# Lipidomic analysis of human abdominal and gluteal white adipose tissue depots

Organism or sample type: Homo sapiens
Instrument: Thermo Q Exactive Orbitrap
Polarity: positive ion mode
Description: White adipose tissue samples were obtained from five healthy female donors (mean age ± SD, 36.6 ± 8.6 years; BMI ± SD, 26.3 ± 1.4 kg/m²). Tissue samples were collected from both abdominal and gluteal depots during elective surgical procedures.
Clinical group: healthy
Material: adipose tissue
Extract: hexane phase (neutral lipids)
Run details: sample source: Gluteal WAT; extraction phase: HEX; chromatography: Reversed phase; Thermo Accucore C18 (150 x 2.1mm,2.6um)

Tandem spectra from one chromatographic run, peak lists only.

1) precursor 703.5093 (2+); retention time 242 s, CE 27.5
x 97.102, int 7
x 102.068, int 6
x 111.117, int 4
x 113.060, int 5
x 117.091, int 17
x 124.081, int 4
x 131.071, int 9
x 133.086, int 100
x 149.117, int 8
x 164.921, int 4
x 175.097, int 6
x 177.112, int 43
x 221.139, int 9
x 229.029, int 4
x 283.176, int 4
x 288.923, int 7
x 306.853, int 6
x 448.785, int 5

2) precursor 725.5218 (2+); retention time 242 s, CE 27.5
x 102.068, int 6
x 111.117, int 4
x 117.091, int 16
x 131.070, int 8
x 133.086, int 100
x 155.099, int 6
x 164.921, int 4
x 177.112, int 36
x 221.139, int 5
x 306.853, int 6
x 425.326, int 5
x 426.330, int 7
x 451.341, int 9
x 452.347, int 10
x 480.376, int 5
x 550.490, int 5
x 578.522, int 8
x 1233.755, int 4

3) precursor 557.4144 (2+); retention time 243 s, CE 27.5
x 80.055, int 9
x 85.102, int 13
x 87.045, int 19
x 89.060, int 86
x 96.965, int 10
x 97.102, int 7
x 107.071, int 6
x 117.091, int 11
x 124.081, int 5
x 131.071, int 7
x 133.086, int 100
x 149.117, int 20
x 155.099, int 5
x 164.921, int 21
x 177.112, int 39
x 216.923, int 9
x 278.893, int 5
x 499.080, int 6

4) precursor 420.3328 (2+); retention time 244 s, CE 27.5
x 66.086, int 12
x 83.086, int 14
x 89.060, int 24
x 95.086, int 27
x 107.086, int 16
x 109.102, int 18
x 121.102, int 20
x 133.086, int 25
x 135.117, int 100
x 149.133, int 11
x 151.097, int 15
x 153.128, int 19
x 164.921, int 18
x 171.138, int 20
x 191.180, int 41
x 195.123, int 88
x 249.898, int 12
x 294.879, int 17

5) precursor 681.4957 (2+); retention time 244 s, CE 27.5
x 96.965, int 9
x 97.102, int 11
x 102.068, int 6
x 111.118, int 7
x 117.091, int 14
x 124.081, int 8
x 131.071, int 5
x 131.107, int 4
x 133.086, int 100
x 149.118, int 10
x 155.099, int 5
x 175.097, int 5
x 177.113, int 37
x 199.126, int 5
x 221.139, int 8
x 357.148, int 5
x 552.331, int 6
x 608.397, int 5

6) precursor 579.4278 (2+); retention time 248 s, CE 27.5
x 80.055, int 7
x 81.071, int 9
x 83.086, int 12
x 85.102, int 27
x 87.045, int 29
x 89.060, int 100
x 95.086, int 11
x 96.965, int 11
x 97.102, int 16
x 107.071, int 6
x 117.091, int 11
x 133.086, int 93
x 149.118, int 14
x 177.112, int 42
x 221.139, int 7
x 283.175, int 10
x 368.822, int 6
x 855.215, int 6

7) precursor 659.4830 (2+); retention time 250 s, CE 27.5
x 96.965, int 9
x 97.102, int 8
x 102.068, int 5
x 117.092, int 13
x 124.081, int 5
x 131.071, int 7
x 131.107, int 4
x 133.086, int 100
x 134.090, int 5
x 149.117, int 12
x 155.099, int 4
x 159.101, int 3
x 177.113, int 35
x 199.125, int 5
x 221.139, int 9
x 371.163, int 5
x 700.312, int 4
x 719.348, int 10

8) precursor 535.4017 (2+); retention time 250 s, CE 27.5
x 80.055, int 7
x 80.949, int 7
x 85.102, int 15
x 87.045, int 14
x 89.060, int 100
x 96.962, int 8
x 96.965, int 18
x 97.102, int 7
x 102.068, int 13
x 107.071, int 7
x 111.117, int 6
x 117.092, int 10
x 133.086, int 82
x 149.117, int 14
x 155.100, int 8
x 177.113, int 33
x 221.139, int 9
x 283.176, int 6

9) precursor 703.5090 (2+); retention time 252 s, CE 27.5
x 97.102, int 4
x 102.068, int 7
x 117.091, int 10
x 124.081, int 6
x 131.071, int 9
x 133.086, int 100
x 134.090, int 4
x 149.118, int 8
x 155.099, int 8
x 175.097, int 3
x 177.112, int 33
x 221.139, int 9
x 265.165, int 5
x 278.894, int 3
x 283.176, int 4
x 288.923, int 5
x 309.192, int 3
x 499.080, int 6

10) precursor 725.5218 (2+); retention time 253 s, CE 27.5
x 102.068, int 8
x 111.117, int 5
x 113.060, int 5
x 117.092, int 12
x 124.081, int 6
x 131.071, int 9
x 133.086, int 100
x 149.117, int 5
x 177.113, int 34
x 221.139, int 6
x 283.176, int 5
x 306.852, int 5
x 385.178, int 4
x 425.327, int 4
x 426.330, int 10
x 451.341, int 5
x 452.346, int 6
x 578.523, int 13

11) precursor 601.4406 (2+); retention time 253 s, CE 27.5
x 85.102, int 15
x 87.045, int 16
x 89.060, int 95
x 95.086, int 12
x 96.963, int 13
x 97.102, int 13
x 102.068, int 9
x 109.102, int 7
x 117.091, int 14
x 123.117, int 6
x 133.086, int 100
x 149.117, int 20
x 175.097, int 6
x 177.113, int 39
x 221.139, int 11
x 313.274, int 7
x 314.278, int 11
x 566.483, int 7

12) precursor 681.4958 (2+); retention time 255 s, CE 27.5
x 96.963, int 4
x 96.966, int 4
x 97.102, int 7
x 102.068, int 3
x 111.118, int 6
x 117.091, int 13
x 124.081, int 5
x 131.071, int 8
x 133.086, int 100
x 146.094, int 4
x 149.118, int 14
x 155.099, int 3
x 175.097, int 5
x 177.113, int 40
x 199.125, int 4
x 221.139, int 12
x 552.330, int 4
x 608.396, int 4

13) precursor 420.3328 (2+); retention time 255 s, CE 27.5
x 60.082, int 15
x 80.949, int 15
x 83.086, int 14
x 89.060, int 31
x 95.086, int 24
x 109.102, int 15
x 121.102, int 19
x 133.086, int 23
x 135.117, int 89
x 149.133, int 16
x 151.097, int 18
x 153.128, int 24
x 164.921, int 20
x 171.138, int 20
x 191.180, int 40
x 195.123, int 100
x 249.899, int 15
x 294.879, int 15

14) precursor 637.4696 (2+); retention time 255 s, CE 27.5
x 89.060, int 39
x 96.965, int 3
x 97.102, int 3
x 111.117, int 3
x 117.091, int 6
x 133.086, int 36
x 149.118, int 7
x 155.099, int 3
x 177.113, int 17
x 221.139, int 4
x 337.024, int 8
x 393.087, int 14
x 453.145, int 4
x 469.118, int 9
x 525.181, int 49
x 581.244, int 100
x 602.522, int 3
x 641.301, int 3

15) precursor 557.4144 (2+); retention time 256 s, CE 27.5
x 80.949, int 7
x 85.102, int 16
x 87.045, int 20
x 89.060, int 96
x 96.964, int 17
x 97.102, int 7
x 107.071, int 6
x 117.092, int 9
x 133.086, int 100
x 134.090, int 7
x 149.117, int 18
x 164.921, int 17
x 177.112, int 33
x 216.923, int 13
x 221.139, int 7
x 226.952, int 9
x 278.894, int 8
x 499.079, int 15

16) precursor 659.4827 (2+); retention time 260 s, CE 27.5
x 96.963, int 4
x 97.102, int 5
x 102.068, int 5
x 107.071, int 4
x 111.117, int 6
x 117.091, int 10
x 124.081, int 6
x 131.071, int 7
x 133.086, int 100
x 146.094, int 5
x 149.118, int 15
x 175.097, int 5
x 177.113, int 36
x 199.126, int 4
x 221.139, int 9
x 283.176, int 4
x 327.202, int 4
x 700.317, int 4

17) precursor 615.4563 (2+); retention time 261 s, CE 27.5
x 85.102, int 11
x 87.045, int 21
x 89.060, int 93
x 96.962, int 3
x 96.965, int 4
x 97.102, int 7
x 107.071, int 6
x 111.117, int 5
x 117.092, int 10
x 124.081, int 6
x 131.071, int 7
x 133.086, int 100
x 134.090, int 4
x 149.118, int 12
x 175.097, int 4
x 177.112, int 40
x 221.139, int 7
x 343.131, int 5

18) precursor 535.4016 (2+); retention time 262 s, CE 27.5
x 80.055, int 6
x 80.949, int 6
x 85.102, int 22
x 87.045, int 20
x 89.060, int 100
x 96.964, int 23
x 97.102, int 8
x 107.071, int 8
x 111.117, int 5
x 121.123, int 7
x 133.086, int 87
x 149.117, int 19
x 177.112, int 43
x 199.124, int 6
x 221.139, int 7
x 309.191, int 5
x 357.147, int 7
x 756.841, int 5

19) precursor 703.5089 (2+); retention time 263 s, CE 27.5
x 97.102, int 6
x 102.068, int 11
x 111.117, int 3
x 113.060, int 4
x 115.076, int 3
x 117.091, int 19
x 124.081, int 6
x 131.071, int 7
x 133.086, int 100
x 146.094, int 3
x 149.118, int 9
x 164.105, int 3
x 175.097, int 6
x 177.112, int 40
x 221.139, int 10
x 265.165, int 3
x 283.176, int 5
x 288.922, int 7

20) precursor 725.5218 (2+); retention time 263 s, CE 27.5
x 102.068, int 7
x 111.117, int 6
x 113.060, int 6
x 117.091, int 16
x 124.081, int 5
x 131.071, int 7
x 133.086, int 100
x 146.094, int 4
x 149.118, int 5
x 155.099, int 6
x 177.112, int 37
x 221.139, int 10
x 283.176, int 5
x 335.126, int 4
x 385.178, int 4
x 426.331, int 5
x 452.347, int 8
x 578.524, int 9

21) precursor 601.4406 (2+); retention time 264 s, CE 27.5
x 83.086, int 11
x 85.102, int 18
x 87.045, int 23
x 89.060, int 98
x 95.086, int 13
x 96.963, int 13
x 97.102, int 7
x 117.092, int 8
x 121.102, int 6
x 124.081, int 6
x 131.071, int 7
x 133.086, int 100
x 149.118, int 16
x 177.112, int 38
x 221.139, int 9
x 313.274, int 8
x 314.277, int 11
x 566.487, int 13

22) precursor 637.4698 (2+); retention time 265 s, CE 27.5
x 89.060, int 70
x 96.963, int 7
x 97.102, int 6
x 102.068, int 6
x 111.117, int 4
x 117.092, int 8
x 124.081, int 6
x 131.071, int 5
x 133.086, int 72
x 149.118, int 10
x 177.113, int 27
x 221.139, int 9
x 337.024, int 9
x 393.086, int 13
x 469.118, int 8
x 525.181, int 50
x 581.244, int 100
x 602.523, int 4

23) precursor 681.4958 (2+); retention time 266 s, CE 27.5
x 96.965, int 7
x 97.102, int 7
x 102.068, int 3
x 111.117, int 5
x 117.092, int 13
x 121.123, int 4
x 124.081, int 7
x 125.133, int 3
x 131.071, int 9
x 133.086, int 100
x 146.094, int 4
x 149.118, int 11
x 155.100, int 4
x 175.097, int 6
x 177.113, int 47
x 199.126, int 5
x 221.139, int 13
x 327.201, int 4

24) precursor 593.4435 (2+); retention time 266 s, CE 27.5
x 83.086, int 8
x 85.102, int 16
x 87.045, int 24
x 89.060, int 100
x 95.086, int 6
x 96.965, int 12
x 97.102, int 8
x 102.068, int 6
x 107.071, int 6
x 117.091, int 8
x 121.123, int 5
x 124.081, int 8
x 131.071, int 5
x 133.086, int 95
x 149.118, int 13
x 155.099, int 5
x 177.113, int 31
x 221.139, int 7

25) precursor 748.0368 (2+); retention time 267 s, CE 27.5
x 111.117, int 5
x 113.060, int 3
x 117.091, int 14
x 124.081, int 6
x 131.071, int 6
x 133.086, int 100
x 134.090, int 6
x 146.094, int 3
x 155.099, int 3
x 159.101, int 3
x 175.097, int 5
x 177.113, int 37
x 199.126, int 3
x 221.139, int 6
x 265.164, int 4
x 283.175, int 4
x 343.133, int 3
x 357.147, int 4

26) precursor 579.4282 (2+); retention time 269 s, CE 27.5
x 81.071, int 8
x 83.086, int 11
x 85.102, int 22
x 87.045, int 17
x 89.060, int 100
x 95.086, int 11
x 96.964, int 11
x 97.102, int 12
x 107.071, int 10
x 109.102, int 11
x 117.092, int 9
x 133.086, int 95
x 149.117, int 19
x 155.099, int 9
x 177.113, int 36
x 221.139, int 7
x 232.908, int 8
x 283.175, int 6

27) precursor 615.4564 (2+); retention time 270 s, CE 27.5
x 85.102, int 16
x 87.045, int 19
x 89.060, int 100
x 96.965, int 6
x 97.102, int 9
x 102.068, int 10
x 107.071, int 4
x 117.091, int 12
x 124.081, int 8
x 131.071, int 7
x 133.086, int 92
x 134.090, int 5
x 149.118, int 20
x 155.099, int 8
x 175.097, int 4
x 177.112, int 40
x 199.126, int 6
x 221.139, int 9

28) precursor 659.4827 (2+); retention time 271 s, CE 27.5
x 97.102, int 9
x 102.068, int 7
x 111.117, int 4
x 113.060, int 3
x 117.091, int 15
x 124.081, int 6
x 131.071, int 8
x 133.086, int 100
x 146.094, int 5
x 149.118, int 17
x 155.099, int 4
x 175.097, int 6
x 177.112, int 40
x 199.126, int 4
x 221.139, int 10
x 265.165, int 4
x 283.176, int 4
x 719.348, int 3

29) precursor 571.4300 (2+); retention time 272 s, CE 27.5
x 80.055, int 5
x 83.086, int 5
x 85.102, int 15
x 87.045, int 15
x 89.060, int 97
x 96.964, int 5
x 97.102, int 5
x 107.071, int 5
x 117.092, int 5
x 133.086, int 100
x 134.090, int 7
x 149.118, int 15
x 155.099, int 5
x 164.921, int 10
x 177.113, int 36
x 221.139, int 6
x 283.176, int 5
x 513.094, int 6

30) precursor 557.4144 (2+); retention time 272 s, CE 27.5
x 85.102, int 13
x 87.045, int 14
x 89.060, int 100
x 96.962, int 14
x 96.966, int 10
x 102.068, int 10
x 107.071, int 7
x 117.092, int 6
x 131.071, int 6
x 133.086, int 87
x 134.090, int 5
x 149.117, int 14
x 164.921, int 14
x 177.113, int 31
x 216.923, int 6
x 221.139, int 7
x 226.952, int 6
x 499.079, int 10

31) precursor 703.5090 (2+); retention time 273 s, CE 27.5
x 97.102, int 9
x 102.068, int 4
x 111.117, int 7
x 117.091, int 15
x 124.081, int 7
x 131.071, int 10
x 133.086, int 100
x 146.094, int 5
x 149.118, int 10
x 155.099, int 4
x 177.112, int 41
x 199.126, int 5
x 221.139, int 9
x 265.165, int 4
x 283.176, int 4
x 288.922, int 5
x 327.201, int 4
x 367.079, int 4

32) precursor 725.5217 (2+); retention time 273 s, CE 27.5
x 102.068, int 6
x 111.117, int 7
x 113.060, int 5
x 117.091, int 14
x 124.081, int 8
x 131.070, int 10
x 133.086, int 100
x 155.099, int 8
x 175.097, int 5
x 177.112, int 37
x 199.126, int 6
x 221.139, int 12
x 425.327, int 6
x 426.331, int 9
x 451.342, int 6
x 452.347, int 10
x 550.492, int 5
x 578.522, int 7

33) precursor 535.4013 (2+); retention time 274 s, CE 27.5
x 83.086, int 8
x 85.102, int 13
x 87.045, int 19
x 89.060, int 100
x 96.963, int 10
x 96.966, int 7
x 97.102, int 6
x 102.068, int 6
x 107.071, int 13
x 111.117, int 6
x 117.091, int 11
x 124.081, int 6
x 131.071, int 7
x 133.086, int 98
x 149.118, int 23
x 155.099, int 10
x 177.112, int 39
x 221.139, int 6

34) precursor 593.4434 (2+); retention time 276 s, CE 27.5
x 83.086, int 7
x 85.102, int 17
x 87.045, int 22
x 89.060, int 96
x 96.963, int 8
x 97.102, int 9
x 102.068, int 8
x 107.071, int 5
x 111.117, int 5
x 117.091, int 11
x 124.081, int 6
x 131.071, int 6
x 133.086, int 100
x 149.118, int 18
x 155.099, int 6
x 177.113, int 39
x 221.139, int 5
x 283.176, int 5

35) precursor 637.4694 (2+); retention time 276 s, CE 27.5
x 89.060, int 84
x 97.102, int 7
x 102.068, int 5
x 111.117, int 5
x 117.091, int 12
x 131.071, int 7
x 133.086, int 92
x 146.094, int 5
x 149.117, int 15
x 177.112, int 34
x 199.126, int 7
x 221.139, int 8
x 283.175, int 6
x 337.024, int 7
x 393.087, int 12
x 469.118, int 5
x 525.181, int 50
x 581.244, int 100

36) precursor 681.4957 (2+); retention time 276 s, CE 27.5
x 96.964, int 4
x 97.102, int 7
x 102.068, int 5
x 111.117, int 5
x 113.060, int 3
x 117.092, int 14
x 124.081, int 5
x 131.071, int 9
x 133.086, int 100
x 146.094, int 3
x 149.118, int 14
x 155.100, int 9
x 175.097, int 6
x 177.112, int 39
x 199.126, int 3
x 221.138, int 8
x 265.165, int 4
x 283.176, int 4

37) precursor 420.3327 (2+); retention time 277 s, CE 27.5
x 60.082, int 12
x 66.088, int 20
x 83.086, int 16
x 89.060, int 31
x 95.086, int 19
x 107.086, int 12
x 109.102, int 16
x 121.102, int 23
x 133.086, int 18
x 135.117, int 86
x 149.133, int 13
x 151.097, int 18
x 153.128, int 15
x 164.921, int 14
x 171.138, int 17
x 191.180, int 44
x 195.123, int 100
x 249.899, int 16

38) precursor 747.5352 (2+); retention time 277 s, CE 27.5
x 111.117, int 3
x 117.092, int 16
x 124.081, int 5
x 131.071, int 8
x 133.086, int 100
x 134.089, int 3
x 146.094, int 5
x 155.099, int 5
x 157.086, int 2
x 161.118, int 4
x 175.097, int 5
x 177.113, int 37
x 221.139, int 5
x 269.927, int 2
x 283.176, int 4
x 288.923, int 4
x 327.201, int 3
x 357.147, int 4

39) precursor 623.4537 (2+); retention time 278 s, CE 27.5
x 87.045, int 20
x 89.060, int 95
x 96.963, int 15
x 96.966, int 8
x 117.091, int 17
x 123.942, int 6
x 124.081, int 7
x 133.086, int 100
x 149.118, int 17
x 154.115, int 6
x 164.920, int 7
x 177.113, int 34
x 270.077, int 6
x 302.054, int 6
x 357.148, int 21
x 385.179, int 7
x 487.106, int 8
x 1170.233, int 6

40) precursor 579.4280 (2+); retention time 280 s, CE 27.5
x 83.086, int 11
x 85.102, int 33
x 87.045, int 22
x 89.060, int 100
x 95.086, int 15
x 96.964, int 13
x 97.102, int 13
x 102.068, int 11
x 109.102, int 8
x 117.091, int 12
x 133.086, int 96
x 149.118, int 16
x 164.921, int 9
x 177.112, int 36
x 221.139, int 7
x 283.175, int 6
x 368.824, int 10
x 385.178, int 8

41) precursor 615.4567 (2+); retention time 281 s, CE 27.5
x 85.102, int 17
x 87.045, int 17
x 89.060, int 94
x 96.964, int 7
x 97.102, int 7
x 102.068, int 5
x 107.071, int 5
x 117.092, int 12
x 124.081, int 6
x 131.071, int 6
x 133.086, int 100
x 149.118, int 13
x 155.099, int 4
x 175.097, int 4
x 177.112, int 36
x 199.126, int 7
x 221.139, int 8
x 283.175, int 5

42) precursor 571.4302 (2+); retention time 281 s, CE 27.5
x 83.086, int 4
x 85.102, int 19
x 87.045, int 15
x 89.060, int 100
x 96.962, int 4
x 97.102, int 6
x 102.068, int 6
x 107.071, int 5
x 111.117, int 5
x 117.092, int 9
x 124.081, int 6
x 131.071, int 7
x 133.086, int 93
x 149.118, int 18
x 155.099, int 7
x 164.921, int 7
x 177.113, int 33
x 221.139, int 5

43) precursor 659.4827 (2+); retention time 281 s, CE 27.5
x 96.963, int 6
x 97.102, int 5
x 102.068, int 5
x 107.071, int 3
x 111.117, int 3
x 117.092, int 13
x 124.081, int 6
x 131.071, int 5
x 133.086, int 100
x 134.090, int 3
x 149.118, int 13
x 155.099, int 3
x 175.097, int 4
x 177.113, int 39
x 199.126, int 5
x 221.139, int 9
x 283.176, int 3
x 327.201, int 3

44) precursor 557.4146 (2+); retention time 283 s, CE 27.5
x 80.949, int 10
x 85.102, int 16
x 87.045, int 18
x 89.060, int 98
x 96.963, int 11
x 97.102, int 7
x 107.071, int 10
x 117.091, int 9
x 124.081, int 8
x 131.071, int 9
x 133.086, int 100
x 134.090, int 7
x 149.117, int 14
x 164.921, int 19
x 177.112, int 33
x 221.139, int 7
x 226.952, int 8
x 499.079, int 16

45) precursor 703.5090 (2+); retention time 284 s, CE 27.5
x 97.102, int 6
x 102.068, int 7
x 111.117, int 4
x 117.092, int 14
x 124.081, int 4
x 131.071, int 12
x 133.086, int 100
x 134.090, int 3
x 149.118, int 6
x 155.099, int 3
x 175.097, int 4
x 177.112, int 34
x 199.126, int 4
x 221.139, int 10
x 283.176, int 4
x 288.922, int 4
x 327.202, int 4
x 367.079, int 5

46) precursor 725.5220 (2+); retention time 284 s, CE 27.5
x 102.068, int 5
x 111.117, int 4
x 113.060, int 4
x 117.091, int 18
x 124.081, int 7
x 131.071, int 11
x 133.086, int 100
x 146.094, int 4
x 149.117, int 6
x 155.099, int 5
x 175.097, int 6
x 177.112, int 44
x 199.126, int 5
x 221.138, int 12
x 426.330, int 7
x 451.342, int 5
x 452.345, int 5
x 578.522, int 10

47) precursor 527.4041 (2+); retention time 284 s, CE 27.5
x 73.066, int 5
x 83.086, int 6
x 85.102, int 17
x 87.045, int 14
x 89.060, int 100
x 96.964, int 5
x 102.068, int 10
x 107.071, int 6
x 117.091, int 7
x 124.081, int 9
x 133.086, int 96
x 134.090, int 5
x 135.117, int 5
x 149.117, int 15
x 164.921, int 21
x 177.112, int 35
x 306.852, int 7
x 357.148, int 10

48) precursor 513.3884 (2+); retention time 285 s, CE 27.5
x 71.086, int 21
x 73.066, int 6
x 80.055, int 5
x 85.102, int 12
x 87.045, int 12
x 89.060, int 100
x 96.964, int 16
x 107.071, int 6
x 117.091, int 8
x 124.081, int 6
x 133.086, int 84
x 134.090, int 7
x 149.118, int 17
x 164.921, int 88
x 177.112, int 32
x 221.139, int 7
x 327.202, int 6
x 343.132, int 6

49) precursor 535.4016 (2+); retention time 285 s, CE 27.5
x 80.055, int 7
x 83.086, int 5
x 85.102, int 19
x 87.045, int 24
x 89.060, int 100
x 96.962, int 7
x 96.965, int 10
x 97.102, int 9
x 102.068, int 5
x 107.071, int 6
x 117.092, int 11
x 133.086, int 90
x 135.117, int 5
x 149.117, int 18
x 175.097, int 6
x 177.112, int 30
x 221.139, int 6
x 283.176, int 5

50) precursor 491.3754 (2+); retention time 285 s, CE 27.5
x 71.086, int 25
x 80.949, int 8
x 85.102, int 23
x 87.045, int 14
x 89.060, int 100
x 96.963, int 7
x 96.966, int 7
x 97.102, int 10
x 102.068, int 6
x 133.086, int 89
x 135.003, int 7
x 135.117, int 6
x 149.118, int 18
x 164.921, int 60
x 177.113, int 36
x 283.175, int 7
x 371.163, int 65
x 491.372, int 9

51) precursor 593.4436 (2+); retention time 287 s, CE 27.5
x 83.086, int 6
x 85.102, int 15
x 87.045, int 19
x 89.060, int 100
x 95.086, int 6
x 96.965, int 6
x 97.102, int 9
x 102.068, int 7
x 107.071, int 4
x 117.092, int 12
x 121.123, int 4
x 124.081, int 8
x 131.071, int 5
x 133.086, int 98
x 149.118, int 18
x 175.097, int 5
x 177.112, int 35
x 221.139, int 9

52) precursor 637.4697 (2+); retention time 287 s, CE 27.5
x 89.060, int 85
x 96.964, int 6
x 97.102, int 6
x 102.068, int 7
x 107.071, int 6
x 117.092, int 15
x 124.081, int 8
x 131.071, int 8
x 133.086, int 100
x 149.117, int 16
x 155.099, int 6
x 177.113, int 36
x 221.139, int 12
x 337.024, int 8
x 393.087, int 12
x 469.118, int 6
x 525.181, int 40
x 581.244, int 91

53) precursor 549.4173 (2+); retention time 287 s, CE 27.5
x 81.071, int 5
x 83.086, int 8
x 85.102, int 21
x 87.045, int 17
x 89.060, int 100
x 95.086, int 7
x 97.102, int 9
x 102.068, int 7
x 107.071, int 7
x 109.102, int 6
x 111.117, int 6
x 117.092, int 8
x 124.081, int 6
x 131.071, int 8
x 133.086, int 93
x 149.118, int 19
x 177.113, int 36
x 221.139, int 7

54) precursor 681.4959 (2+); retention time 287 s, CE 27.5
x 96.964, int 5
x 97.102, int 7
x 102.068, int 6
x 111.117, int 3
x 113.060, int 3
x 117.091, int 15
x 124.081, int 8
x 131.071, int 8
x 131.107, int 3
x 133.086, int 100
x 146.094, int 3
x 149.118, int 12
x 155.100, int 5
x 175.097, int 5
x 177.112, int 39
x 219.123, int 3
x 221.139, int 10
x 283.176, int 6

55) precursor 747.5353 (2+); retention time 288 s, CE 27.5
x 113.060, int 3
x 117.092, int 18
x 124.081, int 7
x 131.071, int 6
x 133.086, int 100
x 134.090, int 3
x 146.094, int 5
x 155.099, int 6
x 161.118, int 3
x 175.097, int 5
x 177.112, int 40
x 221.139, int 10
x 283.175, int 4
x 327.202, int 3
x 357.147, int 4
x 583.273, int 3
x 686.430, int 3
x 890.204, int 3

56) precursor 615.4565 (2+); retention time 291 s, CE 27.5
x 85.102, int 14
x 87.045, int 19
x 89.060, int 95
x 96.964, int 5
x 97.102, int 6
x 102.068, int 5
x 107.071, int 5
x 111.117, int 4
x 117.091, int 11
x 124.081, int 6
x 131.071, int 7
x 133.086, int 100
x 149.118, int 15
x 155.099, int 6
x 175.097, int 5
x 177.112, int 35
x 221.139, int 7
x 283.176, int 6

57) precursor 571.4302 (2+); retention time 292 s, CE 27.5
x 80.055, int 4
x 83.086, int 5
x 85.102, int 16
x 87.045, int 19
x 89.060, int 100
x 96.963, int 6
x 97.102, int 6
x 102.068, int 6
x 107.071, int 7
x 117.091, int 11
x 124.081, int 6
x 131.071, int 6
x 133.086, int 90
x 149.118, int 17
x 164.921, int 6
x 177.112, int 33
x 199.125, int 6
x 221.139, int 8

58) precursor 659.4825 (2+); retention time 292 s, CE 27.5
x 96.964, int 6
x 97.102, int 7
x 102.068, int 5
x 107.071, int 4
x 111.117, int 5
x 117.091, int 13
x 121.123, int 4
x 124.081, int 5
x 131.071, int 8
x 133.086, int 100
x 149.118, int 13
x 155.099, int 5
x 161.118, int 3
x 175.097, int 5
x 177.113, int 38
x 199.126, int 4
x 221.139, int 11
x 283.176, int 4

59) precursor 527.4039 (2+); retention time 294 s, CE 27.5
x 73.066, int 5
x 80.055, int 5
x 85.102, int 15
x 87.045, int 16
x 89.060, int 100
x 97.102, int 5
x 102.068, int 6
x 107.071, int 6
x 117.091, int 6
x 124.081, int 9
x 131.071, int 6
x 133.086, int 94
x 134.089, int 6
x 149.118, int 17
x 164.921, int 16
x 177.112, int 34
x 221.139, int 10
x 357.148, int 6

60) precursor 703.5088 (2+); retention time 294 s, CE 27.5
x 97.102, int 8
x 102.068, int 5
x 111.117, int 5
x 113.060, int 5
x 117.092, int 14
x 124.081, int 4
x 131.071, int 8
x 133.086, int 100
x 134.090, int 3
x 149.118, int 8
x 155.099, int 7
x 175.097, int 4
x 177.113, int 34
x 199.126, int 3
x 221.139, int 10
x 283.176, int 4
x 288.923, int 4
x 367.080, int 4
